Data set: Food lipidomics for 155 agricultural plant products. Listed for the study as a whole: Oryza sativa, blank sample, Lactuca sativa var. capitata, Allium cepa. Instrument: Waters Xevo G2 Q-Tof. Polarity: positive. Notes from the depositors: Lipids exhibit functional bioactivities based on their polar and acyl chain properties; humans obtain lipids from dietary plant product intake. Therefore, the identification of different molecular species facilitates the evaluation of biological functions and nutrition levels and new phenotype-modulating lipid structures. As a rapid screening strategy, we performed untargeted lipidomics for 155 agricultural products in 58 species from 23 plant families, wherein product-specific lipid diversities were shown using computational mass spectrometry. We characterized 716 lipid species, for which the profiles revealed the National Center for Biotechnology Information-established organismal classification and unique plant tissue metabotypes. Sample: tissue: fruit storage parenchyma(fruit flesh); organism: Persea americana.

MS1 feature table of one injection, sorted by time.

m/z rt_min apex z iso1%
105.9561 14.14 4.6e2 - -
139.0438 14.15 3.6e2 - -
188.9542 14.16 1.9e3 - -
228.1968 14.16 1.5e3 - -
103.9555 14.16 6.2e2 - -
132.0709 14.18 3.2e2 - -
142.9374 14.19 4.4e2 - -
103.9597 14.20 3.3e2 - -
171.1470 14.21 1.0e3 - -
142.9357 14.21 4.9e2 - -
190.9580 14.21 1.7e3 - -
391.2849 14.22 5.0e2 - -
114.0922 14.23 9.5e2 - -
102.0912 14.24 4.5e2 - -
142.9404 14.24 5.2e2 - -
171.1249 14.25 3.4e2 - -
199.1712 14.26 5.1e2 - -
243.0115 14.26 4.0e2 - -
194.1151 14.27 5.0e2 - -
114.0952 14.27 5.0e2 - -
129.1034 14.28 6.0e2 - -
171.1512 14.30 7.4e2 - -
171.1344 14.30 4.2e2 - -
309.2297 14.31 4.2e2 - -
129.1000 14.31 3.8e2 - -
118.0907 14.31 7.3e2 - -
149.0174 14.31 5.7e2 - -
391.2849 14.31 5.5e2 - -
145.9837 14.34 5.8e2 - -
142.9398 14.34 5.1e2 - -
149.0243 14.34 3.2e2 - -
152.0671 14.37 3.6e2 - -
183.1380 14.38 4.7e2 - -
141.0913 14.38 3.9e2 - -
105.9516 14.38 3.2e2 - -
190.9587 14.40 1.5e3 - -
193.1487 14.40 4.6e2 - -
279.1613 14.41 5.8e2 - -
182.1889 14.41 3.5e2 - -
251.1860 14.42 5.3e2 - -
258.1157 14.42 3.9e2 - -
187.1271 14.42 3.1e2 - -
391.2854 14.43 5.4e2 - -
156.1140 14.44 4.1e2 - -
116.1052 14.44 3.5e2 - -
103.9499 14.45 4.2e2 - -
251.1803 14.45 3.9e2 - -
105.9555 14.46 4.3e2 - -
111.0892 14.46 4.2e2 - -
199.1704 14.46 3.5e2 - -
391.2741 14.48 7.0e2 - -
